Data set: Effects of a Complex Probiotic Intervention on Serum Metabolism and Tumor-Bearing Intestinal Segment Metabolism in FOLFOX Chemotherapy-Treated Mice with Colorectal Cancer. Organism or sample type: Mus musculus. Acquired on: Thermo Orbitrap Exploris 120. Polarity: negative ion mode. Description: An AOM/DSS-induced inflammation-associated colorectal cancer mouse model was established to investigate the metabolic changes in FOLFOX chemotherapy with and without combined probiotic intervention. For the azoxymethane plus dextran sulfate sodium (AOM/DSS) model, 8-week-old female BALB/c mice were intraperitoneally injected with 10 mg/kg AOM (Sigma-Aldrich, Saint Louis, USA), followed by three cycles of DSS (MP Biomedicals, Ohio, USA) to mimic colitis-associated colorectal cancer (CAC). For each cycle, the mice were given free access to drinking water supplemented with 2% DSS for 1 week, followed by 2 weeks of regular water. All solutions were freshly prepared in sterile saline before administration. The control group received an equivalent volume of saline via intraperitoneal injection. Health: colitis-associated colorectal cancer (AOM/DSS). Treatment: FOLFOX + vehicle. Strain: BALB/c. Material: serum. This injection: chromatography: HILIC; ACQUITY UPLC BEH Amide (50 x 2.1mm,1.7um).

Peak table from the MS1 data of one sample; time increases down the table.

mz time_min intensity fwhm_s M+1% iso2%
921.546 3.30 6.3e5 4 - -
699.499 3.30 5.6e5 5 - -
553.009 3.30 5.0e5 6 - -
117.257 3.30 4.9e5 5 - -
875.485 3.30 4.2e5 4 - -
116.972 3.30 3.6e5 7 - -
1120.489 3.32 1.7e6 5 - -
127.000 3.32 1.5e6 8 - -
79.560 3.32 1.3e6 4 - -
100.334 3.32 9.9e5 5 - -
956.987 3.32 9.4e5 5 - -
1180.048 3.32 9.2e5 3 - -
565.045 3.32 7.0e5 4 - -
1168.355 3.32 7.0e5 4 - -
1141.022 3.32 5.7e5 3 - -
1152.386 3.32 5.5e5 4 - -
99.003 3.32 5.0e5 3 - -
362.979 3.32 3.8e5 6 - -
335.032 3.32 3.7e5 6 - -
96.755 3.32 2.6e5 5 - -
455.011 3.33 1.6e6 7 - -
70.448 3.33 1.6e6 5 - -
1131.969 3.33 1.6e6 5 - -
97.671 3.33 1.6e6 4 - -
537.014 3.33 1.3e6 7 - -
619.017 3.33 1.2e6 6 - -
1187.705 3.33 9.8e5 3 109 -
106.783 3.33 9.7e5 4 - -
785.012 3.33 8.2e5 4 - -
715.536 3.33 7.1e5 3 - -
94.447 3.33 6.7e5 3 - -
88.671 3.33 6.1e5 4 - -
499.037 3.33 6.1e5 7 - -
118.557 3.33 5.4e5 4 - -
89.891 3.33 5.4e5 4 - -
85.335 3.33 5.1e5 3 - -
104.890 3.33 4.8e5 3 - -
401.040 3.33 4.8e5 5 - -
137.758 3.33 4.7e5 4 - -
103.558 3.33 4.6e5 3 - -
76.256 3.33 4.4e5 6 - -
783.022 3.33 4.2e5 4 - -
990.018 3.33 4.1e5 3 - -
80.780 3.33 3.9e5 3 - -
70.560 3.33 3.5e5 4 - -
124.001 3.33 3.4e5 7 - -
724.982 3.33 2.8e5 6 - -
956.484 3.34 2.1e6 6 - -
686.516 3.34 2.0e6 5 45 -
997.486 3.34 2.0e6 5 63 -
1161.492 3.34 1.7e6 5 - -
82.111 3.34 1.5e6 6 - -
91.222 3.34 1.2e6 5 - -
645.515 3.34 9.4e5 3 - -
109.445 3.34 8.5e5 4 - -
483.042 3.34 6.2e5 5 - -
82.003 3.34 5.8e5 7 - -
96.757 3.34 5.1e5 5 - -
554.010 3.34 2.8e5 7 - -
575.492 3.35 1.7e6 6 - -
72.999 3.35 1.6e6 7 - -
1091.470 3.35 1.1e6 6 111 -
1173.473 3.35 1.0e6 5 - -
1102.949 3.35 9.1e5 6 107 -
1184.953 3.35 7.7e5 6 - -
402.998 3.35 6.2e5 7 - -
1144.452 3.35 5.2e5 5 - -
1048.958 3.35 4.7e5 7 - -
472.001 3.35 4.4e5 3 - -
86.667 3.35 4.1e5 4 - -
77.555 3.35 4.0e5 5 - -
1049.965 3.36 2.1e6 6 - -
860.990 3.36 2.1e6 7 - -
1020.945 3.36 1.8e6 3 36 -
938.943 3.36 1.7e6 3 - -
979.945 3.36 1.6e6 5 - -
1009.468 3.36 1.5e6 4 97 -
635.987 3.36 1.5e6 4 47 -
886.463 3.36 1.5e6 3 - -
927.464 3.36 1.4e6 6 102 -
845.461 3.36 1.3e6 4 83 -
968.465 3.36 1.3e6 4 - -
676.990 3.36 1.2e6 6 - -
804.460 3.36 1.2e6 4 - -
1061.947 3.36 1.2e6 3 70 -
1132.471 3.36 1.1e6 5 70 -
942.994 3.36 1.0e6 7 - -
1143.950 3.36 1.0e6 5 - -
763.459 3.36 9.8e5 3 69 -
1114.928 3.36 9.8e5 3 - -
533.989 3.36 9.2e5 8 - -
291.006 3.36 8.6e5 7 - -
141.028 3.36 7.5e5 8 - -
823.955 3.36 6.9e5 3 - -
595.489 3.36 5.7e5 7 - -
182.012 3.36 4.4e5 8 - -
155.032 3.36 3.5e5 8 - -
607.470 3.36 3.3e5 5 - -
721.956 3.37 2.0e6 3 - -
897.942 3.37 1.8e6 3 - -
688.970 3.37 1.8e6 3 - -
594.987 3.37 1.8e6 3 - -
647.969 3.37 1.6e6 4 - -
729.972 3.37 1.5e6 3 - -
815.939 3.37 1.4e6 3 - -
950.924 3.37 1.4e6 3 29 -
628.474 3.37 1.3e6 5 44 -
1032.927 3.37 1.2e6 3 - -
856.940 3.37 1.2e6 4 - -
884.952 3.37 1.1e6 3 - -
770.972 3.37 1.1e6 3 - -
774.939 3.37 9.8e5 3 - -
966.954 3.37 9.7e5 6 - -
991.924 3.37 9.6e5 3 - -
980.446 3.37 9.0e5 3 - -
587.473 3.37 8.3e5 3 - -
939.445 3.37 7.5e5 3 - -
689.472 3.37 7.3e5 3 - -
782.954 3.37 5.4e5 3 - -
141.031 3.37 5.3e5 5 - -
741.952 3.37 5.1e5 3 63 -
857.443 3.37 4.8e5 3 - -
775.438 3.37 3.0e5 3 - -
252.045 3.38 2.0e6 2 - -
606.968 3.38 1.3e6 4 - -
545.970 3.38 1.2e6 4 - -
639.953 3.38 9.0e5 4 - -
868.920 3.38 8.1e5 4 - -
553.985 3.38 7.9e5 4 - -
802.950 3.38 7.8e5 3 - -
700.951 3.38 7.2e5 4 - -
642.486 3.38 7.1e5 2 - -
733.936 3.38 7.0e5 4 - -
389.999 3.38 6.8e5 8 - -
140.974 3.38 6.1e5 7 - -
722.458 3.38 5.8e5 4 - -
909.923 3.38 5.3e5 3 - -
681.456 3.38 5.2e5 3 - -
648.470 3.38 4.8e5 3 - -
876.936 3.38 4.1e5 2 - -
659.949 3.38 3.5e5 5 - -
835.937 3.38 3.1e5 3 - -
546.472 3.38 2.0e5 3 - -
532.980 3.39 1.8e6 7 - -
173.017 3.39 1.0e6 2 - -
598.952 3.39 1.0e6 6 - -
456.043 3.39 6.8e5 3 - -
119.016 3.39 6.1e5 3 - -
565.966 3.39 5.2e5 5 - -
374.040 3.39 5.2e5 3 - -
720.947 3.39 4.1e5 5 - -
179.055 3.39 2.6e5 4 - -
646.039 3.40 2.2e6 3 - -
622.078 3.40 1.8e6 3 21 -
728.042 3.40 1.8e6 3 - -
480.054 3.40 1.7e6 3 - -
398.051 3.40 1.6e6 3 - -
234.046 3.40 1.4e6 3 - -
316.049 3.40 1.4e6 2 - -
562.057 3.40 1.3e6 2 - -
564.036 3.40 1.2e6 3 - -
810.044 3.40 1.0e6 3 - -
152.043 3.40 1.0e6 3 - -
704.080 3.40 9.1e5 3 - -
644.060 3.40 6.6e5 2 - -
750.023 3.40 6.0e5 2 - -
482.033 3.40 6.0e5 3 - -
668.021 3.40 5.9e5 3 - -
101.024 3.40 4.2e5 14 - -
112.051 3.40 2.9e5 5 - -
210.035 3.40 1.9e5 3 - -
504.015 3.40 1.6e5 3 - -
787.919 3.40 1.2e5 3 - -
196.993 3.41 3.7e5 2 - -
586.019 3.41 3.6e5 3 - -
87.008 3.41 2.7e5 3 - -
94.980 3.41 2.7e5 3 - -
504.969 3.41 2.5e5 4 - -
155.001 3.41 2.4e5 6 - -
163.024 3.41 1.9e5 3 - -
129.019 3.41 1.6e5 3 - -
933.885 3.41 1.0e5 4 - -
450.978 3.43 1.3e6 8 - -
172.957 3.43 1.1e6 3 - -
368.975 3.43 9.3e5 7 - -
191.019 3.43 3.6e5 3 - -
651.934 3.43 3.4e5 5 - -
182.031 3.43 3.4e5 3 - -
232.923 3.43 3.1e5 2 - -
557.951 3.43 3.0e5 5 - -
671.931 3.43 2.3e5 5 - -
299.005 3.43 2.0e5 7 - -
892.884 3.43 1.9e5 3 - -
381.007 3.43 1.9e5 6 - -
536.945 3.43 1.7e5 3 - -
610.933 3.43 1.6e5 7 - -
630.929 3.43 1.5e5 5 - -
75.008 3.43 1.5e5 2 - -
839.901 3.43 1.4e5 3 - -
235.952 3.43 1.4e5 2 - -
798.898 3.43 1.4e5 3 - -
182.988 3.43 1.2e5 8 - -
115.003 3.43 1.0e5 3 - -
142.995 3.43 1.0e5 5 - -
516.949 3.44 5.3e5 5 - -
704.916 3.44 3.2e5 6 - -
638.944 3.44 3.0e5 6 - -
622.913 3.44 2.7e5 5 - -
101.980 3.44 2.3e5 5 - -
577.945 3.44 2.1e5 4 - -
569.931 3.44 1.6e5 5 - -
112.985 3.44 1.5e5 4 - -
540.911 3.44 1.4e5 5 - -
810.881 3.44 1.3e5 5 - -
744.909 3.44 1.3e5 4 - -
663.914 3.44 1.2e5 6 - -
826.911 3.44 1.1e5 6 - -
642.910 3.44 1.0e5 5 - -
777.896 3.44 7.3e4 5 - -
257.238 3.44 6.3e4 10 - -
220.118 3.45 1.0e6 3 - -
286.972 3.45 6.6e5 6 6 -
204.970 3.45 4.1e5 6 - -
146.082 3.45 4.0e5 3 - -
434.947 3.45 3.6e5 6 - -
302.121 3.45 2.2e5 2 - -
183.026 3.45 1.9e5 2 - -
556.942 3.45 1.9e5 5 - -
728.877 3.45 1.7e5 5 - -
347.032 3.45 1.7e5 2 - -
769.879 3.45 1.1e5 4 - -
528.930 3.45 9.8e4 4 - -
646.874 3.45 9.8e4 3 - -
458.908 3.45 8.4e4 4 - -
100.985 3.45 8.1e4 6 - -
601.906 3.45 7.4e4 4 - -
672.433 3.45 6.1e4 3 - -
664.416 3.45 3.8e4 5 - -
352.944 3.46 2.8e5 5 - -
201.024 3.46 2.0e5 12 - -
474.939 3.46 1.6e5 5 - -
270.941 3.46 1.4e5 5 - -
392.936 3.46 1.4e5 5 - -
123.901 3.46 1.4e5 10 - -
675.895 3.46 9.7e4 6 - -
581.912 3.46 8.3e4 6 - -
634.894 3.46 7.9e4 3 - -
580.903 3.46 7.4e4 4 - -
125.899 3.46 7.1e4 7 - -
687.875 3.46 7.1e4 4 - -
736.893 3.46 6.6e4 5 - -
654.889 3.46 6.2e4 5 - -
834.841 3.46 6.2e4 5 - -
740.857 3.46 5.9e4 3 - -
309.278 3.46 5.5e4 7 - -
748.874 3.46 5.4e4 4 - -
376.905 3.46 5.0e4 5 - -
940.807 3.46 4.9e4 6 - -
267.232 3.46 4.3e4 10 - -
564.871 3.46 4.2e4 5 - -
887.823 3.46 4.1e4 5 - -
568.974 3.46 3.8e4 6 - -
1022.809 3.46 3.6e4 6 - -
570.433 3.46 3.5e4 5 - -
295.226 3.47 7.2e4 26 - -
344.956 3.47 6.6e4 6 - -
218.005 3.47 5.3e4 9 - -
293.113 3.47 4.1e4 3 - -
613.888 3.47 3.6e4 4 - -
126.904 3.47 3.6e4 8 - -
507.925 3.47 3.4e4 5 - -
228.931 3.47 3.2e4 5 - -
217.107 3.48 5.0e5 3 - -
118.050 3.48 3.5e5 10 - -
171.065 3.48 3.4e5 3 - -
131.034 3.48 1.3e5 6 - -
310.933 3.48 9.3e4 5 - -
200.053 3.48 7.3e4 12 - -
216.087 3.48 7.2e4 2 - -
262.954 3.48 5.9e4 6 - -
548.927 3.48 5.9e4 5 - -
813.838 3.48 4.0e4 3 - -
466.952 3.48 3.0e4 14 - -
337.093 3.49 8.8e4 3 - -
801.858 3.49 4.3e4 4 - -
146.972 3.49 3.6e4 7 - -
158.043 3.49 3.2e4 10 - -
235.972 3.49 3.2e4 7 - -
286.059 3.50 1.9e6 3 - -
368.062 3.50 4.8e5 3 - -
450.065 3.50 1.4e5 3 - -
239.076 3.52 3.3e5 4 - -
173.092 3.52 9.1e4 4 - -
341.107 3.53 5.3e5 3 - -
404.103 3.53 2.1e5 3 - -
401.128 3.53 1.6e5 2 - -
173.081 3.53 1.6e5 4 - -
259.129 3.53 4.8e4 5 - -
121.029 3.54 4.0e5 3 - -
249.996 3.54 3.4e5 3 - -
393.083 3.54 1.4e5 5 - -
392.087 3.54 4.3e4 4 - -
411.093 3.54 3.4e4 4 - -
290.019 3.55 1.1e6 2 - -
312.001 3.55 4.9e5 2 - -
193.036 3.55 7.7e4 4 - -
194.905 3.57 6.6e4 18 - -
146.958 3.58 3.2e4 32 - -
614.928 3.58 3.1e4 11 - -
224.022 3.59 8.2e5 3 - -
217.118 3.59 8.4e4 2 - -
230.102 3.59 7.9e4 3 - -
146.958 3.59 3.6e4 15 - -
173.008 3.61 6.5e4 4 - -
228.087 3.61 2.9e4 6 - -
159.065 3.62 4.6e4 5 - -
108.093 3.63 4.3e4 3 - -
313.930 3.63 3.4e4 14 - -
145.061 3.65 2.2e6 2 - -
118.050 3.65 3.6e5 3 - -
657.319 3.65 2.4e5 3 29 -
150.030 3.65 8.2e4 5 - -
577.057 3.65 5.8e4 6 22 -
601.019 3.65 5.1e4 5 - -
683.021 3.65 5.1e4 5 - -
495.169 3.65 3.5e4 5 - -
519.015 3.65 3.3e4 6 - -
203.028 3.66 2.8e5 16 6 -
661.039 3.66 8.1e4 6 19 -
579.037 3.66 7.6e4 7 25 -
187.060 3.67 1.4e5 3 - -
259.118 3.67 7.0e4 4 - -
445.130 3.67 6.8e4 5 - -
157.050 3.67 6.0e4 5 - -
743.042 3.67 3.5e4 5 30 -
115.003 3.68 6.4e5 3 - -
495.054 3.68 1.0e5 7 - -
555.075 3.68 5.3e4 8 - -
415.145 3.68 4.7e4 3 - -
453.104 3.68 4.0e4 4 - -
118.050 3.70 3.8e5 3 - -
267.071 3.70 1.4e5 3 - -
391.070 3.70 9.9e4 7 13 -
499.099 3.70 6.3e4 7 - -
665.084 3.70 4.6e4 5 35 -
747.087 3.70 4.4e4 6 - -
417.096 3.70 3.8e4 6 - -
563.166 3.70 3.7e4 6 - -
663.105 3.70 3.7e4 5 - -
189.076 3.71 3.5e5 3 - -
249.046 3.71 1.2e5 7 - -
413.052 3.71 1.2e5 7 - -
473.073 3.71 1.0e5 7 - -
331.049 3.71 8.8e4 7 - -
477.117 3.71 8.0e4 5 - -
559.120 3.71 7.9e4 7 17 -
395.114 3.71 6.3e4 5 - -
309.067 3.71 6.0e4 7 - -
581.102 3.71 5.9e4 7 - -
371.041 3.71 4.7e4 8 - -
641.123 3.71 4.3e4 7 - -
497.034 3.71 4.1e4 8 - -
335.094 3.71 3.7e4 6 - -
645.168 3.71 3.6e4 4 - -
481.162 3.71 3.5e4 3 - -
429.025 3.71 3.3e4 12 - -
677.012 3.71 3.3e4 6 - -
203.092 3.71 3.2e4 6 - -
231.035 3.72 3.9e4 7 - -
103.003 3.73 2.2e5 5 - -
115.040 3.73 1.8e5 3 - -
215.032 3.73 1.7e5 3 - -
487.176 3.73 8.7e4 5 - -
74.024 3.73 7.7e4 12 - -
319.025 3.73 6.1e4 9 - -
217.028 3.73 4.7e4 3 - -
335.078 3.73 2.9e4 8 - -
104.035 3.74 1.9e6 3 4 -
118.050 3.74 1.7e6 3 4 -
284.097 3.74 9.7e5 3 7 29
402.163 3.74 6.6e5 3 - -
298.113 3.74 6.3e5 3 8 -
127.051 3.74 5.7e5 3 - -
135.029 3.74 3.9e5 3 - -
195.050 3.74 3.3e5 4 - -
227.064 3.74 3.1e5 10 - -
182.021 3.74 3.0e5 3 - -
167.043 3.74 2.4e5 9 - -
197.021 3.74 2.3e5 3 - -
128.035 3.74 2.0e5 3 - -
164.038 3.74 1.6e5 3 - -
480.121 3.74 1.6e5 3 - -
154.061 3.74 1.6e5 3 - -
232.081 3.74 1.3e5 3 - -
367.103 3.74 1.3e5 2 - -
274.990 3.74 1.2e5 3 - -
165.040 3.74 1.2e5 3 - -
339.056 3.74 1.1e5 3 - -
146.059 3.74 1.1e5 3 - -
484.166 3.74 1.0e5 3 - -
